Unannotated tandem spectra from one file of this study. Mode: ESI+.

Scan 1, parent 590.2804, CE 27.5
70.0660 : 682
95.0497 : 22
116.0710 : 999

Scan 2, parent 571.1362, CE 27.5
101.0088 : 114
119.0193 : 252
131.0190 : 111
143.0190 : 265
145.0349 : 138
155.0190 : 174
157.0346 : 82
161.0297 : 311
173.0298 : 281
185.0296 : 444
197.0299 : 179
203.0403 : 123
215.0406 : 88
227.0410 : 106
245.0509 : 999
263.0611 : 123
275.0615 : 126
289.0404 : 100
305.0717 : 87
307.0508 : 90
349.0614 : 112
365.0935 : 174

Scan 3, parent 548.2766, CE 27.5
388.1649 : 16
389.1730 : 14
402.1827 : 32
403.1900 : 35
404.1953 : 52
416.1974 : 17
417.2087 : 28
418.2130 : 46
419.2180 : 23
431.1801 : 37
432.1840 : 62
433.2416 : 28
434.2427 : 127
446.2007 : 97
447.2122 : 38
460.2133 : 38
461.2294 : 172
462.2376 : 100
474.2379 : 32
475.2471 : 16
520.2835 : 26
548.2741 : 999

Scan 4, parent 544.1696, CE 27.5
70.0408 : 999
85.0291 : 36
109.0288 : 22
127.0392 : 26

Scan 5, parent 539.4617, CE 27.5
71.0469 : 990
71.0502 : 999
105.0697 : 599
244.0852 : 600
261.2769 : 553

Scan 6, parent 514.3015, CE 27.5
70.0660 : 35
81.0707 : 40
82.0658 : 29
84.0815 : 999
105.0702 : 23
107.0860 : 50
109.0653 : 20
109.1016 : 39
121.1014 : 25
123.1171 : 23
133.1014 : 43
135.0807 : 25
144.1021 : 62
173.1325 : 28
191.1431 : 20
209.1543 : 27
288.1441 : 81
306.1546 : 59
496.2917 : 22
514.3015 : 392

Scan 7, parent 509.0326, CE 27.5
119.0188 : 42
177.0096 : 108
217.0410 : 37
219.0202 : 215
243.0196 : 118
258.9998 : 35
261.0012 : 48
261.0307 : 999
262.0321 : 67
277.0107 : 40
279.0087 : 39
283.0002 : 78
284.0009 : 69
284.9983 : 82
301.0107 : 99
302.0121 : 99
303.0086 : 98
305.0067 : 39
385.0328 : 227
403.0471 : 200
444.0242 : 81
509.0329 : 84

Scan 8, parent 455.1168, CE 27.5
70.8949 : 9
70.8985 : 14
71.9795 : 8
112.8964 : 12
178.8229 : 6
386.7113 : 7
455.1165 : 999

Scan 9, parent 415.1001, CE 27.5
70.0036 : 63
70.0658 : 93
72.0812 : 85
150.0916 : 79
207.2307 : 90
246.8427 : 70
277.0171 : 69
415.1003 : 999

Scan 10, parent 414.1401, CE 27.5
69.0343 : 37
70.0660 : 63
72.0815 : 20
84.0815 : 23
85.0292 : 40
86.0971 : 26
91.0547 : 50
97.0290 : 31
110.0607 : 20
119.0496 : 172
136.0621 : 22
147.0442 : 999
166.0724 : 47
252.0867 : 56

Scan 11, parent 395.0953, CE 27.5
52.9776 : 38
70.9343 : 84
147.0189 : 40
200.8152 : 41
395.0947 : 999

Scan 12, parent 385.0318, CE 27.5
56.9656 : 50
98.9759 : 427
116.9863 : 385
119.0193 : 65
134.9967 : 202
177.0096 : 146
217.0408 : 29
219.0202 : 245
225.0089 : 33
243.0199 : 91
258.9979 : 186
260.0001 : 43
260.9970 : 175
261.0310 : 999
262.0320 : 62
277.0084 : 245
278.0107 : 60
279.0066 : 247
284.9983 : 33
301.0100 : 55
303.0093 : 45
385.0333 : 153

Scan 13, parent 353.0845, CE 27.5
67.0574 : 38
241.7945 : 37
245.1761 : 39
271.1717 : 46
294.9319 : 37
322.2851 : 40
353.0843 : 999

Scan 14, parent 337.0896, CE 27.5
181.8329 : 24
217.0550 : 27
283.0461 : 27
337.0899 : 999

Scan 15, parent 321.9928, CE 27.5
98.9759 : 27
177.0096 : 128
201.0092 : 65
219.0201 : 999
220.0215 : 37
242.0359 : 47
256.9663 : 86
274.9769 : 23
298.9767 : 350
321.9926 : 39

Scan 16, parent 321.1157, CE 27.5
65.0477 : 6
93.9890 : 5
93.9950 : 5
101.0089 : 7
111.0557 : 6
119.0194 : 15
133.0349 : 13
159.0631 : 8
161.0291 : 6
219.0717 : 5
221.0518 : 6
223.1259 : 5
245.0510 : 8
321.1164 : 999

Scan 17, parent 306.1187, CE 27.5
70.0659 : 999
306.1179 : 65

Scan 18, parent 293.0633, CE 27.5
69.7405 : 53
69.7445 : 83
96.5693 : 23
122.7912 : 22
153.2336 : 25
162.6055 : 23
167.5192 : 27
169.4417 : 24
208.1683 : 22
293.0632 : 999

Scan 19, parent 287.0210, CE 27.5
101.0091 : 31
119.0194 : 113
120.0201 : 24
121.0168 : 60
137.0297 : 26
177.0099 : 127
179.0071 : 112
180.0081 : 94
218.0127 : 75
219.0205 : 102
220.0401 : 23
221.0181 : 120
222.0193 : 175
228.0076 : 24
240.9819 : 23
245.0169 : 35
246.0191 : 91
263.0288 : 430
264.0046 : 225
264.0307 : 999
265.0298 : 23
282.0162 : 77

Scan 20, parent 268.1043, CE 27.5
136.0619 : 999
268.1043 : 47

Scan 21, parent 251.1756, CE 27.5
70.0660 : 307
72.0816 : 80
84.0451 : 22
98.9847 : 999
116.9951 : 29
136.1118 : 25
147.0442 : 46
174.9927 : 32
182.1178 : 94
251.1779 : 40

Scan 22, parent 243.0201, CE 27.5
56.9657 : 28
98.9758 : 93
101.0088 : 145
116.9862 : 76
119.0192 : 448
134.9978 : 45
137.0294 : 96
158.9987 : 65
177.0095 : 902
178.0109 : 28
182.9969 : 21
201.0091 : 72
217.0411 : 117
219.0200 : 999
220.0213 : 62
225.0084 : 79
243.0199 : 338

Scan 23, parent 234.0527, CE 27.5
70.0659 : 271
72.0815 : 797
84.0814 : 441
98.0972 : 999
103.9025 : 275
113.1307 : 254
146.0815 : 320
217.1563 : 263

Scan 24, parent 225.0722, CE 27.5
56.9656 : 119
98.9759 : 128
101.0089 : 270
116.9862 : 108
119.0193 : 999
121.0167 : 88
137.0296 : 301
142.0351 : 434
158.9723 : 252
160.0457 : 138
161.0297 : 103
167.9909 : 84
176.9834 : 255
177.0095 : 478
178.0101 : 78
179.0401 : 144
179.9994 : 88
191.0031 : 81
200.0016 : 96
200.9832 : 216
219.0199 : 388
220.0201 : 142

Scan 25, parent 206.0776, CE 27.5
101.0088 : 144
103.0065 : 57
119.0192 : 999
120.0201 : 161
121.0167 : 289
137.0296 : 414
138.0308 : 69
139.0270 : 148
142.0350 : 887
143.0364 : 113
144.0323 : 198
160.0456 : 400
161.0301 : 82
162.0428 : 77
177.0096 : 106
178.0109 : 47
179.0070 : 171
183.0140 : 67
184.0458 : 66
188.9919 : 129
201.0043 : 171
201.0246 : 404

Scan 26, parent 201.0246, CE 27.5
56.9658 : 23
70.0660 : 41
71.0694 : 23
72.0816 : 60
84.0815 : 21
101.0089 : 257
115.0243 : 31
119.0193 : 999
120.0201 : 28
131.0192 : 49
133.0348 : 406
137.0297 : 321
142.0355 : 27
149.0298 : 28
151.0453 : 228
173.0301 : 26
175.0453 : 91
191.0399 : 30
193.0563 : 38
201.0247 : 130

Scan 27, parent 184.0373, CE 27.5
66.0555 : 79
101.0087 : 287
104.1080 : 92
119.0194 : 999
137.0295 : 207
142.0356 : 141
161.0290 : 125

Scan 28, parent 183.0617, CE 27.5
82.9984 : 24
101.0089 : 311
119.0193 : 999
124.0247 : 39
137.0297 : 234
142.0351 : 297
160.0457 : 146
161.0297 : 68
178.0562 : 23
179.0403 : 92

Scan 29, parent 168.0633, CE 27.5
70.9455 : 79
106.0667 : 48
140.0940 : 60
168.0637 : 999

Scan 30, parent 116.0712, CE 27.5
58.0660 : 54
70.0660 : 999
88.0764 : 49
116.0710 : 94

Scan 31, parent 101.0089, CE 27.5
56.9657 : 89
59.0613 : 43
82.0800 : 38
82.9985 : 87
83.0150 : 298
84.0120 : 43
101.0088 : 999

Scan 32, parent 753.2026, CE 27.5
97.0290 : 39
118.0416 : 26
213.0912 : 53
226.0623 : 29
237.0547 : 44
253.0498 : 37
254.0574 : 58
269.0808 : 999
270.0846 : 25

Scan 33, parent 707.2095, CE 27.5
101.0089 : 41
119.0193 : 102
143.0191 : 141
145.0351 : 74
155.0190 : 89
157.0348 : 43
161.0298 : 152
167.0191 : 63
173.0298 : 133
185.0297 : 338
187.0451 : 38
197.0298 : 133
203.0399 : 76
215.0401 : 80
227.0405 : 84
245.0509 : 999
257.0508 : 46
263.0617 : 114
275.0616 : 106
305.0720 : 100
365.0937 : 381
425.1146 : 309

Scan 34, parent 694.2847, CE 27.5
102.0834 : 68
145.8292 : 90
217.9439 : 69
475.2148 : 180
535.2311 : 84
591.6656 : 83
605.2312 : 102
606.2792 : 277
609.2651 : 174
621.2653 : 90
622.2794 : 999
637.2623 : 205
638.2694 : 193

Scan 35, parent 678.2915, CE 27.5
70.0868 : 133
253.1351 : 58
447.1756 : 70
459.2177 : 170
475.2112 : 198
476.2205 : 84
477.2306 : 92
535.2347 : 117
547.2681 : 94
561.2465 : 137
563.2631 : 174
589.2368 : 75
593.2650 : 66
595.2503 : 110
606.2850 : 365
610.2734 : 62
621.2708 : 464
622.2779 : 999
623.2793 : 158
638.2699 : 184
646.2639 : 94
678.2975 : 210

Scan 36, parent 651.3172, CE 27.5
417.2093 : 51
429.1659 : 27
430.1788 : 42
431.2304 : 31
443.1852 : 32
444.1926 : 64
445.1953 : 92
457.2029 : 54
458.2135 : 48
459.2173 : 150
460.2265 : 74
473.2345 : 56
517.2255 : 29
531.2371 : 78
546.2668 : 56
547.2723 : 55
559.2719 : 35
577.2480 : 35
591.2626 : 55
606.2841 : 296
619.2921 : 120
651.3180 : 999

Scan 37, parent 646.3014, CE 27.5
417.2074 : 32
431.1867 : 45
433.2372 : 58
444.1942 : 41
445.1989 : 62
446.2094 : 25
459.2180 : 468
460.2248 : 103
461.2331 : 50
473.2352 : 30
519.2365 : 80
531.2380 : 42
547.2704 : 265
591.2614 : 27
606.2833 : 999
607.2857 : 38
617.2696 : 22
646.2955 : 93

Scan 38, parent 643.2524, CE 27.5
55.0551 : 6
57.0707 : 10
67.0551 : 16
69.0709 : 5
71.0863 : 14
79.0551 : 9
81.0707 : 15
85.1020 : 6
91.0552 : 9
93.0705 : 10
95.0863 : 12
97.0657 : 6
105.0704 : 9
107.0857 : 11
109.1021 : 5
119.0861 : 11
135.1175 : 5
145.1019 : 7
179.1434 : 6
277.2182 : 7
625.4483 : 6
643.2528 : 999

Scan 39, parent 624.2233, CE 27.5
56.9657 : 240
150.0914 : 60
158.9838 : 25
165.0223 : 50
165.9937 : 24
169.0178 : 28
181.0169 : 25
183.0331 : 112
184.0048 : 42
201.0437 : 87
206.0487 : 33
208.0646 : 49
226.0753 : 43
234.0437 : 188
252.0546 : 728
270.0651 : 371
284.0445 : 59
354.0732 : 58
411.1224 : 37
429.1336 : 999
430.1378 : 30
447.1440 : 213

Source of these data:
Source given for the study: Pterocarpus macrocarpus
Acquired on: Q Exactive
Title: Reference metabolome of Pterocarpus macrocarpus, several tissues, redundant spectra removed
